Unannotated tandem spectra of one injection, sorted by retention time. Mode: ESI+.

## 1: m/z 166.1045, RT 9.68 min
81.037 (3), 83.060 (3), 84.046 (9), 98.097 (2), 107.061 (3), 124.054 (4), 124.087 (100), 125.085 (8), 126.080 (5), 146.028 (4), 148.085 (12), 149.080 (3), 150.067 (2), 151.018 (4)

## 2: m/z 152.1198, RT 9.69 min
82.946 (6), 93.048 (8), 110.065 (10), 111.095 (8), 123.084 (7), 124.088 (13), 135.059 (8), 135.142 (14), 152.118 (100)

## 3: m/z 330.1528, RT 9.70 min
124.088 (54), 125.121 (46), 138.064 (49), 149.060 (57), 163.000 (26), 183.050 (26), 195.969 (32), 207.125 (100), 208.125 (31), 211.091 (24), 226.145 (27), 240.279 (78), 255.120 (32), 328.187 (30)

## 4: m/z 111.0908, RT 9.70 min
88.005 (7), 99.996 (4), 106.014 (15), 108.022 (13), 111.091 (100)

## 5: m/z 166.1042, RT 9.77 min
83.061 (2), 84.042 (4), 107.058 (6), 109.060 (2), 124.054 (2), 124.087 (100), 125.084 (14), 148.088 (10), 149.078 (4), 151.016 (4)

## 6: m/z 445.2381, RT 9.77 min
90.976 (14), 106.950 (6), 190.067 (7), 195.970 (11), 200.027 (7), 211.988 (8), 260.051 (7), 263.956 (8), 275.158 (6), 331.942 (11), 356.832 (8), 399.239 (10), 443.333 (71), 445.242 (100)

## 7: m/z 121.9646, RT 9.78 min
82.066 (6), 83.061 (20), 121.965 (100)

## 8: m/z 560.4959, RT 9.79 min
120.992 (7), 148.010 (8), 156.015 (9), 158.965 (12), 182.131 (8), 213.989 (9), 254.239 (8), 264.272 (13), 322.998 (7), 406.756 (9), 431.865 (11), 515.320 (11), 551.399 (8), 560.503 (100)

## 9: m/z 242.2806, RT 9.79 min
90.977 (4), 99.044 (6), 128.956 (4), 144.067 (6), 163.109 (8), 177.021 (6), 195.970 (11), 213.980 (11), 225.118 (6), 242.284 (100)

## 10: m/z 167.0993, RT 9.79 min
81.042 (7), 84.039 (4), 96.065 (3), 123.096 (3), 124.088 (100), 125.080 (18), 126.107 (4), 148.080 (6), 149.089 (4), 150.077 (3), 150.102 (7), 151.010 (3), 152.017 (3), 167.097 (24)

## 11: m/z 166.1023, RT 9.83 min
84.044 (4), 85.036 (3), 123.067 (2), 124.087 (100), 125.082 (12), 148.087 (6), 149.082 (3), 150.999 (2), 151.020 (3)

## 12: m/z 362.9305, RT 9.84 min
80.946 (7), 90.976 (40), 155.069 (7), 158.964 (28), 184.879 (6), 191.027 (10), 218.917 (5), 226.950 (100), 227.023 (5), 277.146 (7), 295.906 (7), 347.151 (6), 361.156 (13), 361.228 (10)

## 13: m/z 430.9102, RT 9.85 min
90.977 (25), 123.038 (7), 148.016 (5), 158.963 (7), 191.026 (5), 203.039 (5), 221.226 (7), 226.953 (100), 254.076 (6), 293.343 (5), 295.899 (7), 428.251 (7), 428.309 (22), 429.281 (32)

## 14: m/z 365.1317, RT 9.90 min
90.977 (83), 122.053 (7), 158.963 (71), 159.969 (17), 160.964 (7), 162.996 (8), 222.116 (8), 226.953 (100), 295.002 (7), 297.173 (10), 323.030 (7), 324.016 (8), 363.179 (10), 363.249 (11)

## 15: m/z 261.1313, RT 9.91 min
90.976 (19), 126.003 (5), 126.026 (18), 127.022 (4), 158.966 (5), 159.970 (5), 200.981 (4), 201.113 (5), 215.999 (4), 218.119 (6), 221.137 (4), 259.086 (4), 259.114 (4), 261.132 (100)

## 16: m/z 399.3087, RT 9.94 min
104.007 (5), 106.141 (5), 107.963 (6), 195.968 (5), 197.083 (7), 233.027 (10), 261.070 (6), 266.114 (5), 295.887 (8), 343.147 (6), 353.193 (5), 397.201 (17), 397.301 (8), 399.308 (100)

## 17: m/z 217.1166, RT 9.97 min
80.946 (66), 82.943 (18), 90.977 (100), 91.034 (36), 132.965 (17), 134.055 (29), 135.094 (41), 148.937 (57), 172.095 (20), 173.051 (19), 174.101 (18), 215.259 (30)

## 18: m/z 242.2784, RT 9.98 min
90.963 (40), 106.949 (42), 107.965 (100), 113.148 (51), 139.095 (47), 152.975 (76), 162.064 (42), 162.992 (44), 167.076 (49), 170.971 (33), 173.987 (58), 175.033 (44), 195.108 (38), 226.175 (35)

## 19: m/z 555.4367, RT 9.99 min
88.042 (10), 216.922 (11), 218.922 (11), 237.110 (10), 273.180 (18), 327.230 (31), 328.223 (16), 419.155 (11), 552.631 (16), 553.282 (17), 553.348 (59), 553.407 (12), 553.849 (44), 555.437 (100)

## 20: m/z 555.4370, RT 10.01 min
87.042 (5), 226.954 (5), 273.181 (21), 301.208 (6), 327.228 (24), 328.232 (7), 369.054 (4), 421.981 (5), 552.638 (11), 553.264 (4), 553.340 (23), 553.468 (4), 553.850 (19), 555.432 (100)

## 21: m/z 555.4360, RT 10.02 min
133.085 (5), 158.963 (5), 211.093 (5), 226.953 (6), 235.963 (7), 273.177 (11), 327.225 (21), 328.225 (7), 337.240 (5), 489.317 (6), 553.262 (7), 553.353 (29), 553.859 (9), 555.437 (100)

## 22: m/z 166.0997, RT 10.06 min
83.061 (4), 84.040 (2), 84.054 (2), 107.060 (8), 122.068 (2), 124.087 (100), 125.031 (2), 125.068 (4), 125.092 (5), 148.084 (5), 149.080 (3), 151.003 (3), 166.097 (97)

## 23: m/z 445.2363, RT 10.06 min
90.976 (29), 175.030 (7), 195.975 (9), 275.088 (7), 312.029 (7), 331.944 (17), 371.225 (8), 399.238 (20), 416.657 (8), 443.219 (13), 443.261 (11), 443.294 (16), 443.335 (71), 445.236 (100)

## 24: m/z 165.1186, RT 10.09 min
89.900 (6), 107.059 (21), 121.088 (4), 123.091 (4), 124.086 (100), 125.065 (6), 125.085 (9), 126.033 (3), 126.093 (2), 135.092 (4), 148.088 (15)

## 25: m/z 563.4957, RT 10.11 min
83.084 (11), 125.133 (12), 226.953 (15), 265.256 (11), 282.278 (22), 306.277 (13), 457.283 (7), 515.317 (10), 560.387 (13), 560.466 (11), 560.525 (11), 561.325 (100), 561.415 (11), 561.469 (7)

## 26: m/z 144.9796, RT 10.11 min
85.039 (2), 121.966 (100), 123.967 (4), 131.961 (10), 144.980 (22)

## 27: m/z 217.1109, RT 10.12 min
80.948 (100), 87.981 (33), 90.977 (44), 133.006 (21), 148.011 (20), 173.986 (20), 174.117 (29), 176.124 (24), 177.097 (31)

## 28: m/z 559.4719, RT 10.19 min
87.043 (11), 165.017 (9), 183.069 (12), 226.956 (13), 242.293 (9), 245.230 (19), 313.184 (10), 315.107 (10), 352.893 (9), 513.994 (10), 556.416 (11), 557.291 (15), 557.363 (10), 559.465 (100)

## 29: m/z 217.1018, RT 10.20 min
80.948 (33), 90.976 (11), 111.056 (4), 148.005 (8), 148.932 (3), 150.065 (2), 155.072 (5), 159.108 (3), 174.133 (4), 177.079 (3), 177.117 (3), 177.133 (5), 178.146 (3), 217.105 (100)

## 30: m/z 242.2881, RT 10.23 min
85.102 (5), 90.976 (5), 107.966 (10), 136.075 (6), 150.092 (6), 160.087 (5), 161.970 (5), 162.203 (10), 195.973 (5), 213.971 (8), 242.285 (100)

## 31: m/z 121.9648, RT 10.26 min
81.042 (8), 82.066 (6), 83.060 (5), 103.962 (8), 121.967 (100)

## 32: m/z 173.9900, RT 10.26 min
88.067 (100), 107.973 (100), 119.063 (79)

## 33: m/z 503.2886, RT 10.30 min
104.008 (8), 163.003 (11), 179.035 (10), 195.956 (8), 231.055 (10), 337.107 (11), 366.348 (9), 369.129 (8), 411.957 (10), 501.235 (10), 501.266 (21), 501.327 (27), 501.369 (33), 503.282 (100)

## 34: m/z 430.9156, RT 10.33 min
90.976 (24), 150.980 (7), 158.964 (49), 226.951 (100), 233.028 (7), 236.114 (7), 294.949 (7), 295.014 (8), 362.924 (8), 428.278 (13), 428.344 (8), 429.133 (10), 429.192 (12), 429.296 (27)

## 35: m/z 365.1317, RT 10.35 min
90.976 (56), 123.003 (5), 158.965 (48), 160.980 (6), 164.084 (8), 195.971 (6), 210.081 (7), 224.779 (6), 226.955 (100), 260.964 (6), 263.126 (6), 295.903 (6), 320.953 (9), 365.136 (84)

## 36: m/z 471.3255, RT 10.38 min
90.976 (8), 101.066 (6), 123.043 (8), 200.957 (5), 223.090 (5), 227.827 (8), 283.908 (6), 294.905 (7), 295.895 (7), 297.998 (8), 337.102 (11), 342.970 (6), 469.232 (10), 471.328 (100)

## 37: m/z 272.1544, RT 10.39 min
122.073 (9), 129.056 (8), 135.002 (29), 139.080 (8), 149.095 (8), 172.084 (16), 184.898 (10), 230.139 (66), 231.126 (29), 245.128 (9), 256.061 (15), 270.279 (33), 270.309 (7), 272.152 (100)

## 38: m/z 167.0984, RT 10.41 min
84.043 (10), 85.039 (4), 86.046 (4), 97.075 (4), 112.045 (2), 124.087 (100), 125.082 (22), 126.056 (3), 126.086 (4), 148.084 (7), 149.074 (4), 150.079 (3), 151.016 (7), 167.101 (19)

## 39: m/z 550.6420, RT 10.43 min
101.072 (52), 107.966 (52), 157.094 (44), 158.964 (45), 161.013 (45), 224.005 (55), 264.268 (100), 298.345 (62), 307.147 (47), 313.146 (50), 465.374 (45), 479.205 (52), 547.343 (65), 548.401 (45)

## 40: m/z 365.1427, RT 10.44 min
90.976 (100), 123.045 (9), 147.017 (12), 158.894 (9), 158.965 (56), 226.950 (86), 227.912 (10), 230.995 (13), 275.026 (8), 280.951 (10), 298.967 (8), 321.913 (9), 363.182 (14), 363.223 (19)

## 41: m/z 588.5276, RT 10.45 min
153.974 (41), 206.099 (43), 226.955 (53), 233.023 (59), 239.013 (45), 263.956 (91), 300.953 (100), 318.878 (43), 369.202 (43), 380.944 (41), 442.213 (43), 519.092 (47), 585.438 (43), 586.272 (44)

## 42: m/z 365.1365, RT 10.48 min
83.064 (4), 90.977 (51), 158.965 (24), 195.978 (5), 226.953 (38), 231.023 (4), 233.031 (5), 263.078 (5), 294.939 (4), 298.972 (8), 307.152 (7), 363.128 (6), 363.187 (8), 365.137 (100)

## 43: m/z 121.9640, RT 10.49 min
121.071 (16), 121.103 (12), 121.965 (89), 121.991 (7), 122.070 (19), 122.097 (100)

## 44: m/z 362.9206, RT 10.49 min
82.944 (9), 90.975 (100), 108.986 (10), 158.966 (95), 226.951 (66), 227.954 (32), 253.055 (9), 295.084 (9), 301.143 (9), 303.150 (10), 360.239 (11), 361.116 (12), 361.145 (9), 361.273 (17)

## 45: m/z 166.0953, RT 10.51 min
84.044 (3), 84.062 (2), 107.058 (2), 109.075 (2), 123.094 (2), 124.087 (67), 125.074 (4), 147.064 (2), 147.088 (1), 148.089 (6), 166.098 (100)

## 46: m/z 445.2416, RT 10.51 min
158.966 (6), 195.957 (5), 195.971 (5), 235.962 (8), 241.043 (6), 263.854 (6), 263.963 (10), 310.981 (7), 399.239 (16), 400.241 (7), 443.185 (10), 443.240 (11), 443.336 (25), 445.240 (100)

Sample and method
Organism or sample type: Homo sapiens
Acquired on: impact
Study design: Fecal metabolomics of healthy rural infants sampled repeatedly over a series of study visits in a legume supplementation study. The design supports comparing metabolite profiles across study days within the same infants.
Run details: time: day 24; material: feces; method: C18 reverse phase, ESI positive, Maxis Impact HD; extract: ethanol-water (9:1); clinical group: healthy
Project: Malawi Legume Study
Keywords: Stool, metabolomics
Accession: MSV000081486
